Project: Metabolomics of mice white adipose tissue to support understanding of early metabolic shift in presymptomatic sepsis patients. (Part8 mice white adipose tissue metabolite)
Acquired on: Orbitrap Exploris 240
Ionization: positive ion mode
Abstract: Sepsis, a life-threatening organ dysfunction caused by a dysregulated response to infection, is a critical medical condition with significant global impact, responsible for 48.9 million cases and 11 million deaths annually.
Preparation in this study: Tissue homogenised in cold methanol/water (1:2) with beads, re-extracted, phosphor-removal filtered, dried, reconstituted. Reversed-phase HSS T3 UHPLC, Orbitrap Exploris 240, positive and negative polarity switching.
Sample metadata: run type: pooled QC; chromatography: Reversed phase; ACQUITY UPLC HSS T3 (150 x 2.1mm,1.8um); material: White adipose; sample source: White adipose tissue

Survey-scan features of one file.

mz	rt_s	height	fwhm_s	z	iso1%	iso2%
80.049	303	8.0e5	43	-	-	-
322.187	303	7.5e5	3	1	16	-
153.066	303	5.5e5	3	1	11	-
138.043	303	4.8e5	3	-	-	-
599.090	303	4.3e5	3	1	30	43
369.013	303	3.9e5	3	-	-	-
310.176	303	3.1e5	8	1	18	-
313.126	303	2.8e5	3	-	-	-
327.122	303	1.5e5	2	-	-	-
197.059	303	1.3e5	2	-	-	-
368.193	303	8.4e4	3	-	-	-
362.086	304	8.4e5	3	-	-	-
315.679	304	1.2e5	3	-	-	-
489.663	304	1.0e5	3	3	72	-
159.028	304	9.1e4	4	-	-	-
417.246	304	2.2e5	4	-	-	-
375.235	304	1.1e5	4	-	-	-
201.123	304	1.0e5	4	-	-	-
307.122	305	5.1e5	3	-	-	-
245.100	305	4.4e5	15	1	9	-
402.246	305	2.6e5	3	-	-	-
240.144	305	1.2e5	15	-	-	-
274.176	305	1.2e5	3	-	-	-
345.225	305	1.1e5	3	-	-	-
314.091	306	1.9e5	3	-	-	-
359.265	306	1.2e5	3	-	-	-
466.241	306	1.1e5	3	-	-	-
269.113	306	1.1e5	3	-	-	-
149.081	306	8.2e4	38	-	-	-
199.180	307	4.1e5	8	1	12	-
306.081	307	3.3e5	3	-	-	-
527.678	307	1.8e5	4	3	81	-
189.123	307	1.6e5	3	-	-	-
246.206	307	1.5e5	3	-	-	-
331.234	307	9.1e4	2	-	-	-
203.139	308	8.5e5	3	-	-	-
271.075	308	8.3e5	4	1	14	5
86.096	308	3.0e5	4	-	-	-
181.064	309	4.6e5	3	-	-	-
173.078	309	3.1e5	3	-	-	-
133.086	309	2.3e5	3	-	-	-
348.070	309	2.2e5	3	-	-	-
168.123	309	2.2e5	3	-	-	-
187.144	309	1.4e5	3	-	-	-
311.127	309	3.0e5	3	-	-	-
293.116	309	9.1e4	3	-	-	-
346.091	310	1.5e5	3	-	-	-
332.042	311	2.0e5	3	-	-	-
90.055	311	1.4e5	3	-	-	-
485.235	311	8.4e4	3	-	-	-
334.040	311	8.4e4	3	-	-	-
243.183	311	8.6e5	3	2	30	-
527.161	311	6.2e5	3	-	-	-
159.028	311	5.5e5	3	-	-	-
567.101	311	4.4e5	2	-	-	-
485.359	311	3.8e5	3	-	-	-
99.044	311	3.3e5	2	-	-	-
236.128	311	3.2e5	9	1	14	-
138.043	311	2.8e5	3	-	-	-
253.118	311	2.6e5	3	-	-	-
487.299	311	1.3e5	3	-	-	-
297.131	311	1.2e5	3	-	-	-
460.277	311	9.8e4	2	-	-	-
114.055	311	9.5e4	10	-	-	-
334.690	312	2.6e5	3	-	-	-
159.013	312	1.3e5	104	-	-	-
387.272	312	7.4e4	3	-	-	-
362.086	313	7.9e5	3	-	-	-
451.026	313	2.8e5	3	2	72	-
451.276	313	2.6e5	3	-	-	-
359.240	313	1.2e5	2	-	-	-
619.339	313	9.4e4	3	-	-	-
254.161	313	7.6e4	3	-	-	-
244.191	313	6.4e5	3	-	-	-
310.140	313	3.9e5	2	-	-	-
373.185	313	3.5e5	3	2	43	-
610.038	313	7.4e4	3	-	-	-
331.234	314	1.2e5	3	-	-	-
89.060	315	4.4e5	8	-	-	-
549.616	315	1.1e5	2	3	79	-
605.704	315	8.3e4	3	3	103	-
211.105	315	7.1e4	4	-	-	-
306.060	316	5.5e5	3	-	-	-
160.076	316	4.9e5	3	-	-	-
153.041	316	4.0e5	3	-	-	-
153.054	316	3.7e5	3	-	-	-
347.052	316	1.8e5	3	-	-	-
135.030	316	1.8e5	3	-	-	-
485.576	316	9.8e4	3	3	61	-
110.035	316	8.8e4	3	-	-	-
368.029	316	8.7e4	3	-	-	-
349.051	316	7.4e4	3	-	-	-
167.056	316	7.2e4	3	-	-	-
174.039	316	7.2e4	3	-	-	-
165.031	316	3.0e5	8	-	-	-
260.160	316	2.3e5	3	-	-	-
219.134	316	2.2e5	3	-	-	-
625.131	316	1.4e5	3	-	-	-
171.113	316	1.0e5	3	-	-	-
624.880	316	9.1e4	2	2	108	-
